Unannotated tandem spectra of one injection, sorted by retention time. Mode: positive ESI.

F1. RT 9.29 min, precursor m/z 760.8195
strong (>30%): 226.9505 216.9174
medium (5-30%): 362.9201 352.9020 336.9225 227.9517 218.9206 200.9485 184.0729 158.9617

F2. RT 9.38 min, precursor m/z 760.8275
strong (>30%): 226.9501 216.9216 184.0690 158.9616
medium (5-30%): 420.8879 352.8852 270.9795 218.9180 200.9521 134.9999

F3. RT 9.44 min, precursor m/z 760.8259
strong (>30%): 226.9480 216.9203 184.0698
medium (5-30%): 420.8882 362.9225 352.8989 218.9160 200.9480 176.0669 158.9567

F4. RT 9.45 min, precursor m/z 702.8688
strong (>30%): 226.9492
medium (5-30%): 569.3850 362.9254 200.9507 184.0713 158.9596
weak (<5%): 294.9281 236.9906 227.9404 216.9228

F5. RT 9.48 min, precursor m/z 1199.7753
strong (>30%): 1199.7767
medium (5-30%): 1197.7529
weak (<5%): 1197.6097 824.8475 760.7832 590.9115 430.9007 352.8792 269.2577 226.9497

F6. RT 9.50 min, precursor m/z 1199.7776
strong (>30%): 1199.7754
weak (<5%): 1198.1807 1197.7463 1186.0968 921.6094 624.8549 430.9106 420.9026 359.9495 226.9553

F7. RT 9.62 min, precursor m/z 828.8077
strong (>30%): 226.9486 216.9203
medium (5-30%): 362.9325 352.8969 352.8675 336.9222 294.9409 218.9131 200.9478 158.9560

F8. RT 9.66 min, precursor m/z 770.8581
strong (>30%): 226.9500
medium (5-30%): 768.1557 767.1761 430.9059 362.9181 294.9333 227.9527 216.9231 200.9537 158.9589

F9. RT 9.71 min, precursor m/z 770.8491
strong (>30%): 226.9496
medium (5-30%): 430.9077 362.9206 294.9355 200.9494 158.9599
weak (<5%): 431.9005 362.8856 216.9225 184.0729

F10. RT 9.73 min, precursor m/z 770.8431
strong (>30%): 226.9489
medium (5-30%): 362.9191 294.9347 200.9464 158.9580
weak (<5%): 768.1810 430.9110 294.9122 227.9451 216.9190

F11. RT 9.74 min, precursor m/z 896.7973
strong (>30%): 352.8967 226.9516 216.9150
medium (5-30%): 420.8840 362.9200 354.8970 294.9338 200.9465 158.9624 158.9423

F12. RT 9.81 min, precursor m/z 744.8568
strong (>30%): 226.9453 200.9486
medium (5-30%): 404.9093 336.9222 270.9779 218.9129 216.9196 203.0661 201.9554 134.9961

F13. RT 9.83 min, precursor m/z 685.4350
strong (>30%): 685.4336
weak (<5%): 226.9535

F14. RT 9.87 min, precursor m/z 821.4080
strong (>30%): 686.4344 685.4305
medium (5-30%): 687.4280 226.9476 216.9248
weak (<5%): 686.3324 685.2996 685.2123 218.9249 200.9460

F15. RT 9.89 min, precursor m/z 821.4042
strong (>30%): 686.4323 685.4326
medium (5-30%): 687.4489 685.3469 226.9476 226.9103 218.9223 216.9127 200.9497 176.0624

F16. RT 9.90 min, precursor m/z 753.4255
strong (>30%): 686.4387 685.4272 226.9458
medium (5-30%): 687.4388 685.3118 352.8934 218.9151 216.9162 200.9515 158.9610

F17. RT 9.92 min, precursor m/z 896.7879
strong (>30%): 226.9486
medium (5-30%): 488.8650 430.9149 420.8764 362.9183 352.8972 218.9230 216.9172 200.9480 158.9620

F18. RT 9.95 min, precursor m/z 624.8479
strong (>30%): 622.0350 226.9493
medium (5-30%): 623.0277 621.9070 540.0026 477.9926 218.9194 216.9212 200.9549 158.9619

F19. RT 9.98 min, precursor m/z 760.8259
strong (>30%): 226.9513 216.9218
medium (5-30%): 362.9282 352.8973 294.9342 227.9497 218.9167 200.9478 184.0682 158.9559

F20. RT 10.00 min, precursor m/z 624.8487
strong (>30%): 622.0346 226.9509 216.9195
medium (5-30%): 623.0173 621.9180 540.0070 477.9865 351.9594 218.9191 158.9591

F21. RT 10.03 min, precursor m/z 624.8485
strong (>30%): 622.0321 226.9502 216.9229
medium (5-30%): 623.0363 558.0097 539.9979 475.9895 218.9177 200.9513 158.9603

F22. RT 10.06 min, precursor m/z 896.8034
strong (>30%): 420.8888 352.8851 226.9476
medium (5-30%): 430.9059 362.9298 354.8806 218.9130 216.9119 200.9507 158.9627

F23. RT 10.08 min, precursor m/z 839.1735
strong (>30%): 839.1775 226.9502
medium (5-30%): 430.9108 362.9239 294.9370 200.9485 158.9615
weak (<5%): 652.5959 431.9138 299.0536

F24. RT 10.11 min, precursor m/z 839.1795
strong (>30%): 839.1789 226.9496
medium (5-30%): 430.9109 362.9228 294.9353 200.9472 158.9641
weak (<5%): 652.6050 299.0583 227.9582

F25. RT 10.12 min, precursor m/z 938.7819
strong (>30%): 226.9481
medium (5-30%): 498.9047 430.9130 404.9177 362.9275 336.9245 294.9348 270.9763 200.9511 158.9563

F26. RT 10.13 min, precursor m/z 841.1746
strong (>30%): 841.1718 839.1807 226.9490
medium (5-30%): 839.0827 430.9172 362.9268 336.9223 294.9379 200.9533 158.9614

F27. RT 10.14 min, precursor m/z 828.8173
strong (>30%): 226.9490
medium (5-30%): 420.8832 362.9186 352.8969 294.9437 284.9167 218.9204 216.9192 200.9481 158.9574

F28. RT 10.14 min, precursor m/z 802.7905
strong (>30%): 226.9487
medium (5-30%): 430.9139 362.9218 336.9213 294.9406 270.9766 264.2571 200.9517 184.0641 158.9583

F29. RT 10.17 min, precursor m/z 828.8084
strong (>30%): 226.9507 216.9171
medium (5-30%): 430.9151 420.8862 362.9281 354.8979 352.8918 218.9186 200.9448 158.9604

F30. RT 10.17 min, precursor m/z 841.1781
strong (>30%): 226.9497
medium (5-30%): 841.1806 839.1789 839.1501 430.9170 362.9240 294.9340 227.9550 200.9491 158.9614

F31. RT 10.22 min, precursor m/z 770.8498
strong (>30%): 226.9474
medium (5-30%): 362.9235 294.9362 227.9546 158.9593
weak (<5%): 430.9173 363.9324 294.9081 226.8846 134.9973

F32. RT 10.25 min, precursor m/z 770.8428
strong (>30%): 226.9490
medium (5-30%): 430.9102 362.9229 294.9370 227.9554 158.9607
weak (<5%): 298.0292 294.9000 226.8716 200.9489

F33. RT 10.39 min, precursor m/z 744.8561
strong (>30%): 270.9772 226.9465 200.9498
medium (5-30%): 404.9170 336.9279 294.9338 268.9619 243.9355 158.9635 135.0025

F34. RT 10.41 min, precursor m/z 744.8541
strong (>30%): 270.9774 226.9500 200.9500
medium (5-30%): 404.9221 337.9268 336.9286 243.9420 175.0359 158.9610 134.9987

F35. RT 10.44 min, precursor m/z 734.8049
strong (>30%): 226.9511 158.9597
medium (5-30%): 430.8997 392.8857 362.9335 336.9223 294.9291 270.9852 200.9511 135.0022

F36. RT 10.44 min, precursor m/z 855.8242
strong (>30%): 226.9453
medium (5-30%): 447.9040 404.9198 362.9297 336.9282 311.9307 243.9480 226.9040 216.9182 158.9624

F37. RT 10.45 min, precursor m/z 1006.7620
strong (>30%): 362.9294 226.9515
medium (5-30%): 498.9005 430.9028 294.9332 270.9720 227.9448 226.9068 200.9444 158.9558

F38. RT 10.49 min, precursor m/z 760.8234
strong (>30%): 226.9479 216.9194
medium (5-30%): 430.8860 354.8847 352.8932 294.9337 270.9714 218.9200 200.9476 158.9572

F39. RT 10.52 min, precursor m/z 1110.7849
strong (>30%): 430.9088 362.9221 226.9488
medium (5-30%): 634.8781 566.8718 498.8950 294.9399 270.9777 226.9038 158.9650

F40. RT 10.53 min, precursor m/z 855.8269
strong (>30%): 226.9479
medium (5-30%): 379.9134 378.9172 315.0101 311.9339 310.9234 243.9420 200.9516 174.9511 158.9599

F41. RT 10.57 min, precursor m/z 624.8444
strong (>30%): 622.0289 226.9489 216.9206
medium (5-30%): 623.0265 539.9969 477.9861 340.3498 218.9229 200.9510 158.9595

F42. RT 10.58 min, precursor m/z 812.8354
strong (>30%): 336.9261 270.9752 226.9475 200.9518 184.0710
medium (5-30%): 810.6212 627.5251 605.5273 158.9616 146.9774

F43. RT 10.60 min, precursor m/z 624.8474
strong (>30%): 622.0235 226.9491 216.9201
medium (5-30%): 623.0244 540.0133 477.9958 393.9638 218.9182 200.9501 158.9607

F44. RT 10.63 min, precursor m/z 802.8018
strong (>30%): 226.9496
medium (5-30%): 430.9117 362.9164 336.9199 294.9312 270.9801 200.9495 184.0738 158.9579 135.0007

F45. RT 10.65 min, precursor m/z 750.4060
strong (>30%): 711.3785 710.3814 709.3812
medium (5-30%): 712.3859 226.9525 134.9995
weak (<5%): 713.3916 712.3236 216.9227 158.9608

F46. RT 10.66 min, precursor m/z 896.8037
strong (>30%): 226.9490
medium (5-30%): 420.8857 362.9171 352.8939 294.9361 270.9742 218.9166 216.9180 200.9470 158.9646

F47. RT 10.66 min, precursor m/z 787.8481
strong (>30%): 226.9492 184.0700
medium (5-30%): 430.9206 362.9247 244.9776 243.9433 243.9184 200.9574 186.0762 158.9576

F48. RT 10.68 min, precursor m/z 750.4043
strong (>30%): 711.3793 710.3798 709.3773
medium (5-30%): 712.3848 226.9497 216.9209
weak (<5%): 750.4117 693.3419 270.9746 158.9606

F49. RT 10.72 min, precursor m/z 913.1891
strong (>30%): 913.1891 226.9499
medium (5-30%): 362.9250 362.8899 356.0575 355.0662 270.9712 200.9507 158.9590
weak (<5%): 336.9269

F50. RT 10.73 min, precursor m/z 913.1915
strong (>30%): 913.1925
medium (5-30%): 437.1700 362.9227 357.0688 355.0737 336.9186 226.9494 200.9475
weak (<5%): 404.8915 218.9126

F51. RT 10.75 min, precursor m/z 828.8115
strong (>30%): 226.9490
medium (5-30%): 420.8623 362.9224 354.8923 352.8969 270.9735 218.9206 216.9175 200.9477 158.9595

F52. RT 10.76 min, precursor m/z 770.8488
strong (>30%): 226.9482
medium (5-30%): 430.9183 362.9218 294.9347 227.9497 158.9613
weak (<5%): 566.8934 498.8960 158.9384 158.9057

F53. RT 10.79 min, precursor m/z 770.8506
strong (>30%): 226.9484
medium (5-30%): 430.9055 362.9170 294.9343 158.9586
weak (<5%): 498.9054 228.9514 227.9574

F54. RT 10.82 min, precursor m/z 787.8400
strong (>30%): 226.9483 184.0694
medium (5-30%): 378.9013 362.9249 294.9297 244.9783 243.9410 200.9502 185.0750 158.9597

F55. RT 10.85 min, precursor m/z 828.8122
strong (>30%): 226.9474 216.9208
medium (5-30%): 362.9287 352.8962 284.9094 270.9711 218.9246 200.9435 176.0655 158.9612

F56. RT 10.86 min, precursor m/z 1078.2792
strong (>30%): 1078.2725 226.9525
medium (5-30%): 810.6065 751.5205 566.8731 498.9098 430.9141 430.8795 362.9195 336.9213

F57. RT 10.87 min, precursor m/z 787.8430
strong (>30%): 226.9506 184.0703
medium (5-30%): 472.8920 362.9199 312.0475 310.9287 244.9776 243.9375 242.9357 158.9626

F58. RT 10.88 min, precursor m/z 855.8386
strong (>30%): 226.9505
medium (5-30%): 430.9042 362.9250 336.9288 312.0367 311.9366 270.9789 243.9370 200.9489 158.9622

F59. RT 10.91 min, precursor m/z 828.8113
strong (>30%): 226.9510 216.9184
medium (5-30%): 420.8832 352.9035 336.9290 294.9349 270.9707 268.9457 200.9492 158.9604

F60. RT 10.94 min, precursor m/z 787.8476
strong (>30%): 226.9486 184.0721
medium (5-30%): 362.9322 362.9026 270.9743 243.9356 200.9428 185.0737 158.9632 134.9980

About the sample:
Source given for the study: animalia
MS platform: maXis
Preparation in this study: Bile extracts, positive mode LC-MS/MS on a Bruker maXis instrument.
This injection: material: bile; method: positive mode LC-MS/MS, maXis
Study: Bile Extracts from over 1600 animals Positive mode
